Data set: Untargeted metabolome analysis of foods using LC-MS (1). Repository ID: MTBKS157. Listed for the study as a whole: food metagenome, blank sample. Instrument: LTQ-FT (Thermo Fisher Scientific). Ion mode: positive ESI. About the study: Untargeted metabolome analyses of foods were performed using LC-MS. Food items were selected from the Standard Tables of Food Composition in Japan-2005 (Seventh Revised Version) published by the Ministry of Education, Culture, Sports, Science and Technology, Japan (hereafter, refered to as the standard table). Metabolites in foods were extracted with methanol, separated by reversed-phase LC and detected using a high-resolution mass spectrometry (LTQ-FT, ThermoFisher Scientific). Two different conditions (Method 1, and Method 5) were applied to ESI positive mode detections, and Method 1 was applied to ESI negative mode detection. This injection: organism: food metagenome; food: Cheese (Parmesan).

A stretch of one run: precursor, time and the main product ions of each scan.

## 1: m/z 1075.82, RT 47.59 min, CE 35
1054.86 ; intensité 100 | 1012.16 ; intensité 64 | 865.81 ; intensité 31 | 725.17 ; intensité 23 | 1058.16 ; intensité 10
692.98 ; intensité 9 | 1013.14 ; intensité 7 | 625.61 ; intensité 4 | 323.54 ; intensité 3

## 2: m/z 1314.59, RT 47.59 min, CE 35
1295.91 ; intensité 100 | 1288.83 ; intensité 99 | 1279.81 ; intensité 31 | 1188.63 ; intensité 27 | 1289.66 ; intensité 25
1296.89 ; intensité 24 | 1083.79 ; intensité 19 | 1285.37 ; intensité 16 | 1284.62 ; intensité 16 | 1233.94 ; intensité 15
1255.79 ; intensité 13 | 1170.08 ; intensité 12 | 1286.56 ; intensité 12 | 1259.34 ; intensité 12 | 882.65 ; intensité 10
1217.78 ; intensité 9 | 1074.81 ; intensité 9 | 696.48 ; intensité 8 | 1139.78 ; intensité 7 | 831.69 ; intensité 6
1240.86 ; intensité 6 | 761.65 ; intensité 6 | 812.28 ; intensité 6 | 1239.11 ; intensité 6 | 977.47 ; intensité 5
1034.76 ; intensité 5 | 1183.54 ; intensité 5 | 1143.25 ; intensité 5

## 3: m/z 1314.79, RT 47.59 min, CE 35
1295.94 ; intensité 100 | 1288.65 ; intensité 33 | 1083.39 ; intensité 21 | 1263.57 ; intensité 20 | 1243.31 ; intensité 18
1290.15 ; intensité 15 | 1279.54 ; intensité 15 | 1151.70 ; intensité 14

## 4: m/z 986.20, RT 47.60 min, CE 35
964.40 ; intensité 100 | 865.75 ; intensité 57 | 897.57 ; intensité 47 | 720.09 ; intensité 30 | 730.44 ; intensité 27
936.17 ; intensité 17 | 932.23 ; intensité 16 | 722.43 ; intensité 14 | 527.51 ; intensité 13 | 574.63 ; intensité 13
968.34 ; intensité 9 | 913.60 ; intensité 8 | 831.70 ; intensité 8 | 617.44 ; intensité 7 | 660.15 ; intensité 7
942.40 ; intensité 6 | 970.35 ; intensité 5 | 410.35 ; intensité 5 | 976.85 ; intensité 5 | 731.06 ; intensité 4
338.92 ; intensité 4 | 620.35 ; intensité 4

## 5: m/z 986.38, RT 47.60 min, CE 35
965.49 ; intensité 100 | 969.69 ; intensité 88 | 956.81 ; intensité 70 | 970.68 ; intensité 63 | 942.57 ; intensité 57
865.60 ; intensité 48 | 959.59 ; intensité 45 | 844.99 ; intensité 42 | 868.09 ; intensité 37 | 932.27 ; intensité 31
938.39 ; intensité 30 | 826.20 ; intensité 29 | 971.90 ; intensité 28 | 576.52 ; intensité 28 | 726.31 ; intensité 25
946.17 ; intensité 25 | 922.76 ; intensité 24 | 873.04 ; intensité 24 | 731.64 ; intensité 24 | 831.96 ; intensité 20
863.46 ; intensité 19 | 654.08 ; intensité 17 | 930.63 ; intensité 17 | 898.67 ; intensité 16 | 939.23 ; intensité 14
742.95 ; intensité 13 | 725.53 ; intensité 13 | 769.06 ; intensité 13

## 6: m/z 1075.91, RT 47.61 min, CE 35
1053.13 ; intensité 100 | 1054.39 ; intensité 50 | 826.69 ; intensité 35 | 1059.36 ; intensité 29 | 863.19 ; intensité 20
1055.41 ; intensité 20 | 900.25 ; intensité 14 | 1056.02 ; intensité 11 | 1047.47 ; intensité 10 | 997.40 ; intensité 10
1046.77 ; intensité 10 | 1007.38 ; intensité 8 | 903.76 ; intensité 8 | 962.64 ; intensité 7 | 941.93 ; intensité 7
752.44 ; intensité 6 | 1060.23 ; intensité 6 | 742.92 ; intensité 5 | 1030.69 ; intensité 5 | 995.79 ; intensité 3

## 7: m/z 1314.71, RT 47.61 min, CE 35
1295.78 ; intensité 100 | 1288.57 ; intensité 26 | 1106.56 ; intensité 21 | 1286.96 ; intensité 8 | 1083.57 ; intensité 8
1240.74 ; intensité 7 | 1287.64 ; intensité 7 | 1279.94 ; intensité 7 | 1218.16 ; intensité 5 | 1230.07 ; intensité 5
1107.37 ; intensité 5 | 1278.48 ; intensité 5 | 1142.90 ; intensité 5 | 1229.19 ; intensité 5 | 1265.13 ; intensité 5
1277.47 ; intensité 5 | 1265.88 ; intensité 5 | 1276.00 ; intensité 4 | 1243.08 ; intensité 4 | 1293.78 ; intensité 4
1152.94 ; intensité 4 | 1170.84 ; intensité 4 | 1269.37 ; intensité 4 | 1151.81 ; intensité 4 | 1237.60 ; intensité 4
1210.93 ; intensité 4 | 1299.39 ; intensité 4 | 1084.29 ; intensité 4

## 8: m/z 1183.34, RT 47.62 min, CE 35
1155.00 ; intensité 100 | 1095.95 ; intensité 40 | 783.29 ; intensité 35 | 1070.26 ; intensité 32 | 1155.81 ; intensité 31
660.60 ; intensité 27 | 476.65 ; intensité 23 | 649.47 ; intensité 23 | 1023.15 ; intensité 23 | 1118.35 ; intensité 21
1034.63 ; intensité 17 | 1148.70 ; intensité 14 | 1166.95 ; intensité 12 | 395.84 ; intensité 9 | 1125.32 ; intensité 9
1138.49 ; intensité 7

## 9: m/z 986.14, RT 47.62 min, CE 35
647.70 ; intensité 100 | 819.80 ; intensité 80 | 781.57 ; intensité 46 | 968.58 ; intensité 35 | 898.39 ; intensité 33
890.79 ; intensité 26 | 432.22 ; intensité 15 | 841.82 ; intensité 14

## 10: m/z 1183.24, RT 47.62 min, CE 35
1167.44 ; intensité 100 | 1111.75 ; intensité 99 | 1166.13 ; intensité 66 | 1106.01 ; intensité 58 | 966.97 ; intensité 49
781.35 ; intensité 29 | 1099.91 ; intensité 27 | 1151.65 ; intensité 25

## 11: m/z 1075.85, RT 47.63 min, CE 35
1036.68 ; intensité 100 | 1053.54 ; intensité 93 | 1035.81 ; intensité 52 | 724.47 ; intensité 48 | 661.81 ; intensité 24
1058.11 ; intensité 21 | 745.38 ; intensité 20 | 348.99 ; intensité 19 | 864.18 ; intensité 15 | 1025.85 ; intensité 15
948.83 ; intensité 13 | 436.04 ; intensité 12 | 814.71 ; intensité 11 | 1045.67 ; intensité 11 | 412.61 ; intensité 10
794.00 ; intensité 9 | 979.02 ; intensité 7 | 898.75 ; intensité 6 | 879.70 ; intensité 5

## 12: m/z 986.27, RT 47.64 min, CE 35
915.62 ; intensité 100 | 827.87 ; intensité 66 | 858.32 ; intensité 57 | 976.54 ; intensité 51 | 928.97 ; intensité 50
897.60 ; intensité 44 | 580.63 ; intensité 39 | 890.65 ; intensité 31 | 924.40 ; intensité 26 | 723.48 ; intensité 24
901.30 ; intensité 24 | 969.30 ; intensité 23 | 958.99 ; intensité 20 | 752.96 ; intensité 17 | 707.38 ; intensité 15
531.44 ; intensité 14 | 824.54 ; intensité 14 | 889.86 ; intensité 11 | 546.46 ; intensité 10

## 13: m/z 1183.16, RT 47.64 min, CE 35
1140.44 ; intensité 100 | 1099.36 ; intensité 27 | 369.12 ; intensité 18 | 1006.25 ; intensité 17 | 1136.70 ; intensité 15
822.66 ; intensité 13 | 946.71 ; intensité 12 | 852.51 ; intensité 10 | 1046.85 ; intensité 8

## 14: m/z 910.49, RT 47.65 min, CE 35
888.65 ; intensité 100 | 883.13 ; intensité 57 | 828.49 ; intensité 45 | 825.81 ; intensité 45 | 562.03 ; intensité 40
867.06 ; intensité 40 | 737.05 ; intensité 37 | 839.63 ; intensité 28 | 744.70 ; intensité 26 | 868.23 ; intensité 25
632.54 ; intensité 17 | 548.60 ; intensité 16 | 887.77 ; intensité 16 | 576.48 ; intensité 14 | 792.33 ; intensité 13
625.56 ; intensité 12 | 324.55 ; intensité 10 | 779.60 ; intensité 10 | 712.45 ; intensité 10 | 856.36 ; intensité 10
844.66 ; intensité 9 | 398.15 ; intensité 9 | 724.52 ; intensité 9 | 889.72 ; intensité 8 | 823.37 ; intensité 8
568.76 ; intensité 7 | 811.36 ; intensité 7 | 848.67 ; intensité 7

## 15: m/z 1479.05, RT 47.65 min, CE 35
1449.72 ; intensité 100 | 1354.17 ; intensité 51 | 1460.80 ; intensité 51 | 1151.74 ; intensité 45 | 1094.75 ; intensité 42
1444.27 ; intensité 26 | 1461.97 ; intensité 24 | 1423.79 ; intensité 24 | 1420.98 ; intensité 23 | 1294.84 ; intensité 20
1399.67 ; intensité 16 | 1452.37 ; intensité 16 | 1152.78 ; intensité 15 | 1218.19 ; intensité 14 | 1154.15 ; intensité 14
1426.08 ; intensité 14 | 1442.86 ; intensité 14 | 1447.47 ; intensité 14 | 1462.87 ; intensité 13 | 1170.74 ; intensité 13
1237.62 ; intensité 12 | 1441.96 ; intensité 12 | 1396.51 ; intensité 11 | 1383.25 ; intensité 10 | 1188.43 ; intensité 10
1379.31 ; intensité 10 | 1406.79 ; intensité 10 | 1418.22 ; intensité 10

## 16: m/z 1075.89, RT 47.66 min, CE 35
1049.94 ; intensité 100 | 1016.52 ; intensité 94 | 1037.74 ; intensité 77 | 1008.58 ; intensité 63 | 1047.73 ; intensité 45
820.28 ; intensité 43 | 1011.35 ; intensité 40 | 891.39 ; intensité 39 | 579.83 ; intensité 27 | 980.22 ; intensité 27
1057.98 ; intensité 27 | 1017.39 ; intensité 26 | 1034.60 ; intensité 25 | 742.48 ; intensité 24 | 995.61 ; intensité 21
786.53 ; intensité 20 | 759.65 ; intensité 19 | 461.36 ; intensité 17 | 1013.75 ; intensité 15 | 1023.66 ; intensité 15
1052.75 ; intensité 14 | 970.57 ; intensité 13 | 1030.67 ; intensité 13 | 1058.62 ; intensité 13 | 1014.96 ; intensité 11
1059.43 ; intensité 11 | 922.69 ; intensité 11 | 932.45 ; intensité 10

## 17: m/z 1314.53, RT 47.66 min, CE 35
1106.11 ; intensité 100 | 1295.74 ; intensité 79 | 1279.53 ; intensité 39 | 1263.86 ; intensité 36 | 1259.13 ; intensité 33
1285.78 ; intensité 33 | 1259.73 ; intensité 31 | 1130.27 ; intensité 25 | 1235.94 ; intensité 21 | 1239.90 ; intensité 18
1100.44 ; intensité 18 | 1186.97 ; intensité 18 | 1159.00 ; intensité 17 | 1278.03 ; intensité 17 | 1256.94 ; intensité 17
1107.22 ; intensité 16 | 1170.66 ; intensité 15 | 1297.05 ; intensité 15 | 1286.86 ; intensité 14 | 1298.92 ; intensité 14
1071.80 ; intensité 14 | 1041.42 ; intensité 13 | 1241.25 ; intensité 12 | 568.26 ; intensité 12 | 1142.21 ; intensité 11
1229.27 ; intensité 11 | 864.51 ; intensité 11 | 967.77 ; intensité 10

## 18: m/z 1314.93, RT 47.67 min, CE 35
1295.94 ; intensité 100 | 1288.82 ; intensité 49 | 1083.48 ; intensité 40 | 1279.81 ; intensité 23 | 1240.43 ; intensité 21
1243.73 ; intensité 16 | 1106.44 ; intensité 15 | 1107.27 ; intensité 14 | 1285.84 ; intensité 14 | 1041.59 ; intensité 12
1242.98 ; intensité 12 | 1289.96 ; intensité 11 | 1094.81 ; intensité 9 | 1259.08 ; intensité 9 | 1151.98 ; intensité 9
1277.18 ; intensité 8 | 1238.22 ; intensité 8 | 1142.82 ; intensité 7 | 1234.25 ; intensité 7 | 1218.24 ; intensité 7
1095.74 ; intensité 6 | 1221.67 ; intensité 6 | 1261.78 ; intensité 6 | 1235.12 ; intensité 6 | 1100.73 ; intensité 5
1297.05 ; intensité 5 | 1264.88 ; intensité 5 | 1060.65 ; intensité 5

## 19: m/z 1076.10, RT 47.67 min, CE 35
1059.94 ; intensité 100 | 690.52 ; intensité 90 | 503.92 ; intensité 87 | 558.85 ; intensité 47

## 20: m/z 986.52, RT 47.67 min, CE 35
968.89 ; intensité 100 | 940.58 ; intensité 83 | 871.36 ; intensité 68 | 754.93 ; intensité 60 | 626.32 ; intensité 28
915.24 ; intensité 22 | 490.46 ; intensité 20 | 872.41 ; intensité 16 | 877.46 ; intensité 14 | 462.45 ; intensité 9

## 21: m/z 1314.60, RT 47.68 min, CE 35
1106.26 ; intensité 100 | 1143.41 ; intensité 15 | 1142.49 ; intensité 15 | 1193.62 ; intensité 13 | 1287.45 ; intensité 9
1263.29 ; intensité 9 | 1105.54 ; intensité 8 | 638.30 ; intensité 8 | 1257.48 ; intensité 8 | 1291.08 ; intensité 7
1191.89 ; intensité 7 | 894.23 ; intensité 7 | 968.16 ; intensité 7 | 1084.44 ; intensité 6 | 1294.83 ; intensité 6
1186.99 ; intensité 6 | 969.06 ; intensité 6 | 1246.53 ; intensité 6 | 1100.30 ; intensité 5 | 860.15 ; intensité 5
1215.33 ; intensité 5 | 1160.39 ; intensité 5 | 1175.66 ; intensité 4 | 1245.48 ; intensité 4 | 1279.08 ; intensité 4
1101.39 ; intensité 4 | 1241.83 ; intensité 3 | 1071.50 ; intensité 3

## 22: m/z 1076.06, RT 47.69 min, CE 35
953.21 ; intensité 100 | 1054.70 ; intensité 96 | 1047.95 ; intensité 58 | 986.16 ; intensité 48 | 1048.66 ; intensité 39
643.79 ; intensité 25 | 1007.73 ; intensité 19 | 1057.67 ; intensité 18 | 824.37 ; intensité 17 | 947.29 ; intensité 15
524.65 ; intensité 14

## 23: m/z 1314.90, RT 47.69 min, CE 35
1288.85 ; intensité 100 | 1296.09 ; intensité 95 | 1083.54 ; intensité 31 | 1218.18 ; intensité 24 | 1259.14 ; intensité 22
1151.81 ; intensité 21 | 1094.64 ; intensité 19 | 1202.72 ; intensité 17 | 1107.11 ; intensité 16 | 1238.52 ; intensité 13
1265.87 ; intensité 13 | 1292.22 ; intensité 12 | 1041.28 ; intensité 12 | 1279.72 ; intensité 12 | 1031.34 ; intensité 12
1187.81 ; intensité 11 | 1285.57 ; intensité 10 | 1297.55 ; intensité 10 | 1152.76 ; intensité 9 | 1293.73 ; intensité 9
731.04 ; intensité 8 | 1287.84 ; intensité 8 | 1240.59 ; intensité 8 | 1241.25 ; intensité 8 | 1286.67 ; intensité 7
1223.00 ; intensité 7 | 1289.52 ; intensité 7 | 1176.07 ; intensité 6

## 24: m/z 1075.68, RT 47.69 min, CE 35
1052.81 ; intensité 100 | 1033.78 ; intensité 67 | 1058.70 ; intensité 34 | 975.40 ; intensité 21 | 1014.72 ; intensité 20
647.68 ; intensité 19 | 735.27 ; intensité 18 | 1057.70 ; intensité 18 | 1032.16 ; intensité 13 | 1010.20 ; intensité 12
720.46 ; intensité 11 | 754.36 ; intensité 10 | 953.19 ; intensité 9 | 879.74 ; intensité 9 | 923.63 ; intensité 9
633.59 ; intensité 8 | 385.86 ; intensité 8 | 1054.95 ; intensité 6 | 492.60 ; intensité 5 | 1053.50 ; intensité 5
742.48 ; intensité 5 | 962.27 ; intensité 5 | 743.63 ; intensité 5 | 777.64 ; intensité 5 | 806.75 ; intensité 5
1022.67 ; intensité 4 | 930.45 ; intensité 3 | 980.37 ; intensité 3

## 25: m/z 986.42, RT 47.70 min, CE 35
960.63 ; intensité 100 | 945.61 ; intensité 64 | 918.73 ; intensité 58 | 967.36 ; intensité 38 | 860.11 ; intensité 37
754.30 ; intensité 33 | 966.65 ; intensité 32 | 576.69 ; intensité 30 | 757.53 ; intensité 25 | 937.52 ; intensité 24
742.18 ; intensité 19 | 855.49 ; intensité 19 | 872.68 ; intensité 17 | 955.93 ; intensité 17 | 844.41 ; intensité 17
847.76 ; intensité 16 | 638.53 ; intensité 15 | 864.71 ; intensité 11 | 947.93 ; intensité 10 | 743.02 ; intensité 9
771.66 ; intensité 8 | 671.40 ; intensité 8 | 903.77 ; intensité 7 | 929.71 ; intensité 7 | 773.68 ; intensité 6
958.79 ; intensité 6 | 400.51 ; intensité 6 | 538.07 ; intensité 4

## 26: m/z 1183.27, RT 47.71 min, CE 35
749.25 ; intensité 100 | 1148.10 ; intensité 90 | 1100.69 ; intensité 84 | 1037.91 ; intensité 82 | 1094.67 ; intensité 79
1153.63 ; intensité 64 | 943.14 ; intensité 61 | 989.66 ; intensité 61 | 1052.89 ; intensité 52 | 973.98 ; intensité 50
678.63 ; intensité 49 | 1167.43 ; intensité 45 | 1046.21 ; intensité 43 | 1119.89 ; intensité 42 | 1155.70 ; intensité 36
1145.88 ; intensité 35 | 1160.01 ; intensité 34 | 1149.88 ; intensité 34 | 1156.79 ; intensité 31 | 668.71 ; intensité 31
917.62 ; intensité 27 | 1021.09 ; intensité 27 | 1016.05 ; intensité 23 | 959.78 ; intensité 23 | 977.23 ; intensité 21
1166.37 ; intensité 20 | 921.76 ; intensité 19 | 894.52 ; intensité 17

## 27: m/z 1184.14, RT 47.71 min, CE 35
1152.58 ; intensité 100 | 1150.37 ; intensité 97 | 1137.45 ; intensité 80 | 1160.31 ; intensité 70 | 1158.99 ; intensité 69
1094.56 ; intensité 68 | 1151.70 ; intensité 66 | 1141.51 ; intensité 65 | 1136.37 ; intensité 59 | 1162.88 ; intensité 51
1011.55 ; intensité 45 | 719.26 ; intensité 42 | 1105.75 ; intensité 37 | 1145.79 ; intensité 35 | 1148.68 ; intensité 35
1095.72 ; intensité 34 | 1134.34 ; intensité 33 | 1103.37 ; intensité 33 | 1082.34 ; intensité 31 | 1153.46 ; intensité 29
743.31 ; intensité 29 | 1132.99 ; intensité 28 | 1154.85 ; intensité 28 | 1085.05 ; intensité 27 | 1113.43 ; intensité 26
1030.34 ; intensité 26 | 1080.46 ; intensité 26 | 899.42 ; intensité 25

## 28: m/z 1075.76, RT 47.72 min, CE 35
1036.88 ; intensité 100 | 1057.13 ; intensité 30 | 984.05 ; intensité 26 | 742.60 ; intensité 26 | 754.24 ; intensité 24
1004.97 ; intensité 22 | 785.86 ; intensité 19 | 965.69 ; intensité 19 | 888.44 ; intensité 19 | 1003.01 ; intensité 18
963.51 ; intensité 18 | 999.66 ; intensité 18 | 977.04 ; intensité 15 | 1030.34 ; intensité 13 | 1058.58 ; intensité 13
875.04 ; intensité 13 | 997.32 ; intensité 13 | 929.16 ; intensité 12 | 1045.54 ; intensité 12 | 625.37 ; intensité 11
513.26 ; intensité 11 | 891.08 ; intensité 10 | 894.17 ; intensité 9 | 921.57 ; intensité 8 | 653.88 ; intensité 7
897.03 ; intensité 6 | 864.77 ; intensité 6 | 374.09 ; intensité 6

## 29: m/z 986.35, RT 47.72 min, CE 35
943.66 ; intensité 100 | 702.89 ; intensité 95 | 921.68 ; intensité 88 | 824.24 ; intensité 64 | 632.77 ; intensité 59
463.44 ; intensité 55 | 375.34 ; intensité 54 | 630.78 ; intensité 45 | 758.48 ; intensité 44 | 733.00 ; intensité 30
663.01 ; intensité 28 | 643.26 ; intensité 24 | 951.66 ; intensité 24

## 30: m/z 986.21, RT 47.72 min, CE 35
695.42 ; intensité 100 | 915.60 ; intensité 91 | 879.76 ; intensité 88 | 873.92 ; intensité 62 | 664.73 ; intensité 49
851.90 ; intensité 48 | 670.58 ; intensité 48 | 743.41 ; intensité 28 | 576.30 ; intensité 26 | 775.64 ; intensité 21
774.62 ; intensité 18 | 970.08 ; intensité 17 | 541.35 ; intensité 13 | 749.99 ; intensité 13
